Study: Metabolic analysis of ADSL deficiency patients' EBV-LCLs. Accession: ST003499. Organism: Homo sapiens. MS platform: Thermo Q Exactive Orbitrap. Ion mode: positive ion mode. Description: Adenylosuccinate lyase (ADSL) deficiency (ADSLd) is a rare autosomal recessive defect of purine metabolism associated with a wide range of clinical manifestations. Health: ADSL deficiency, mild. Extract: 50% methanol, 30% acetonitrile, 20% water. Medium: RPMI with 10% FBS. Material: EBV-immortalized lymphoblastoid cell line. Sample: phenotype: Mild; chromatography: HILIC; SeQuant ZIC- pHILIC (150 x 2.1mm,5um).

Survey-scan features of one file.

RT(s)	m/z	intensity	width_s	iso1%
10	83.060	4.7e6	8	-
27	101.071	9.5e6	27	-
32	83.060	6.5e6	10	-
32	144.982	4.3e6	32	-
32	146.980	1.9e6	42	5
43	144.982	4.3e6	11	-
56	144.982	4.7e6	19	-
56	146.980	2.3e6	29	-
61	101.071	1.1e7	19	-
61	83.060	6.3e6	17	-
61	118.086	6.1e6	25	-
70	144.982	4.1e6	11	-
73	766.563	1.1e6	6	42
74	790.560	3.9e6	9	48
74	838.559	1.6e6	8	52
75	762.529	1.3e6	8	44
75	788.543	1.2e6	8	50
75	836.543	1.2e6	9	56
75	769.555	1.2e6	4	-
77	680.480	1.5e6	9	47
77	770.568	1.3e6	10	-
77	794.566	1.3e6	15	52
77	538.519	1.1e6	10	30
77	749.529	9.7e5	11	-
78	84.509	2.1e6	15	-
78	794.604	2.1e6	14	43
78	838.630	2.1e6	14	66
78	547.458	1.6e6	12	48
78	772.620	1.5e6	18	51
78	724.527	1.3e6	15	54
78	700.572	1.3e6	15	-
78	752.556	1.2e6	16	43
79	391.284	1.2e7	15	31
79	784.584	1.1e7	15	49
79	810.599	8.5e6	14	45
79	808.584	6.6e6	15	55
79	834.599	4.1e6	15	54
79	806.569	3.6e6	14	60
79	836.614	3.5e6	14	45
79	744.553	3.3e6	14	49
79	718.537	2.7e6	18	42
79	800.615	1.8e6	18	55
79	84.507	1.6e6	14	-
79	149.023	1.5e6	18	-
79	770.604	1.3e6	14	52
79	768.590	1.3e6	12	46
79	575.489	1.2e6	8	29
79	716.524	1.0e6	10	-
79	774.635	9.5e5	15	50
79	798.598	9.1e5	14	-
80	760.584	1.0e8	16	47
80	732.553	5.8e7	15	44
80	786.600	5.1e7	16	51
80	734.568	3.0e7	16	43
80	758.569	2.8e7	15	46
80	788.614	2.3e7	20	51
80	361.222	1.5e7	14	20
80	812.615	7.3e6	16	58
80	746.605	6.9e6	19	49
80	814.630	6.1e6	16	52
80	782.568	6.1e6	16	45
80	730.538	5.5e6	15	46
80	704.522	4.8e6	16	-
80	774.599	3.4e6	16	52
80	772.583	3.0e6	19	55
80	832.585	2.6e6	12	47
80	720.552	2.4e6	15	43
80	750.541	2.4e6	15	-
80	692.558	2.2e6	12	-
80	748.525	1.6e6	14	-
80	393.358	1.5e6	20	-
80	81.394	1.4e6	12	-
80	780.552	1.4e6	16	39
80	87.400	1.2e6	10	-
80	84.620	1.1e6	14	-
80	279.159	1.0e6	6	-
80	793.556	9.7e5	13	-
80	606.351	9.3e5	8	43
82	706.538	2.3e7	16	44
82	703.574	6.9e6	17	51
82	718.573	6.4e6	18	47
82	746.568	6.3e6	18	49
82	720.588	4.4e6	19	41
82	756.553	2.2e6	16	59
82	751.511	1.7e6	12	-
82	796.619	1.4e6	12	50
82	792.588	1.3e6	15	65
82	766.536	1.2e6	14	49
82	728.521	8.8e5	12	23
83	378.249	1.6e7	14	21
83	407.301	5.5e6	19	22
83	434.312	2.5e6	21	26
83	678.506	2.3e6	15	41
83	383.204	2.2e6	14	24
83	744.589	1.9e6	20	51
83	813.680	1.5e6	16	39
83	259.154	1.3e6	12	-
83	716.557	9.9e5	15	-
84	393.286	9.1e8	13	23
84	376.259	1.6e8	13	21
